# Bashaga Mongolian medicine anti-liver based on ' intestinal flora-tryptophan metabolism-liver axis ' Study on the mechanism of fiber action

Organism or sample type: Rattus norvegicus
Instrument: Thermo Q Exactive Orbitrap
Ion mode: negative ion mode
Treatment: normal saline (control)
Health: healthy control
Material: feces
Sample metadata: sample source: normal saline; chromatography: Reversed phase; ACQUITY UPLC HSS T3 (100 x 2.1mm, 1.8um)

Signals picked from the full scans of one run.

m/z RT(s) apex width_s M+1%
407.2802 514 2.8e4 20 -
170.8866 514 1.3e4 15 -
580.3339 516 1.4e5 11 -
234.8555 516 1.3e5 85 -
338.8589 516 1.2e5 93 -
553.3156 516 6.7e4 11 -
290.8537 516 6.3e4 39 -
269.9065 516 5.5e4 37 -
463.3431 516 5.2e4 15 -
235.8435 516 4.8e4 48 -
493.2634 516 4.4e4 13 -
172.8670 516 4.3e4 28 -
116.9228 516 4.2e4 22 -
189.8503 516 4.1e4 44 -
206.8603 516 3.6e4 28 -
449.3269 516 3.1e4 26 -
429.3008 516 2.9e4 24 -
179.9214 516 2.9e4 13 -
328.9037 516 2.7e4 22 -
456.0695 518 2.6e5 13 -
458.0667 518 2.3e5 9 -
477.3586 518 1.8e5 9 -
343.8934 518 4.1e4 57 -
358.8410 518 3.7e4 15 -
540.1253 520 2.6e5 6 -
497.2887 520 2.2e5 19 -
271.2279 520 1.4e5 6 -
469.2570 520 1.1e5 22 -
347.2591 520 1.0e5 15 -
469.2268 520 1.0e5 11 -
492.1090 520 7.1e4 19 -
145.9407 520 4.3e4 54 -
225.1491 520 3.9e4 39 -
154.8678 520 2.9e4 15 -
207.1022 520 2.8e4 54 -
475.2157 522 4.4e5 9 -
560.1924 522 3.3e5 9 -
504.2187 522 3.1e5 9 -
494.1896 522 2.4e5 9 -
647.3622 522 1.5e5 17 44
589.2087 522 1.5e5 9 -
546.1611 522 8.6e4 9 -
499.2683 522 7.8e4 13 -
667.1512 522 7.5e4 9 -
548.1576 522 5.6e4 11 -
499.3090 522 4.2e4 24 -
295.2278 524 2.3e5 13 -
545.3329 524 2.1e5 9 -
459.3117 524 1.4e5 9 -
541.3195 524 2.6e4 19 -
568.3616 527 1.3e5 9 -
543.3693 527 1.3e5 9 -
242.8872 527 1.3e5 7 -
538.3308 527 6.5e4 9 -
479.3379 529 4.0e5 11 32
250.1447 529 2.4e5 9 -
593.2186 529 1.4e5 26 34
501.3199 529 8.6e4 9 -
578.2706 529 6.5e4 30 -
525.2889 529 3.2e4 15 -
235.8196 529 3.0e4 15 -
202.9055 529 3.0e4 13 -
796.5329 529 2.8e4 22 -
215.9934 529 2.7e4 15 -
177.8438 531 1.7e5 11 -
179.8410 531 1.6e5 11 -
461.3272 531 1.5e5 11 -
461.1720 531 1.3e5 15 -
451.1430 533 4.4e5 11 29
499.1092 533 4.0e5 11 -
435.2341 533 4.0e5 9 -
397.1890 533 3.7e5 6 -
428.1871 533 3.6e5 11 -
545.1144 533 3.6e5 11 29
447.1895 533 3.4e5 9 23
440.1867 533 3.1e5 9 -
442.1657 533 2.9e5 9 -
444.1816 533 2.8e5 11 -
451.3278 533 2.7e5 11 -
428.1173 533 2.3e5 9 -
389.1549 533 2.1e5 9 -
491.3377 533 1.9e5 9 -
561.2808 533 1.8e5 26 28
471.3478 533 1.8e5 11 -
422.1290 533 1.6e5 9 -
483.1651 533 1.6e5 6 -
580.3335 533 1.5e5 9 -
535.1583 533 1.5e5 9 -
443.3164 533 1.4e5 13 -
354.1872 533 1.3e5 6 -
567.0964 533 1.3e5 17 -
557.3148 533 1.3e5 13 -
571.2889 533 9.5e4 9 -
126.8798 533 7.0e4 132 -
457.2956 533 6.9e4 13 -
535.0853 533 6.8e4 11 -
132.8990 535 3.1e5 11 -
137.8907 535 2.3e5 11 -
150.8885 535 1.7e5 13 -
120.8955 535 7.6e4 15 -
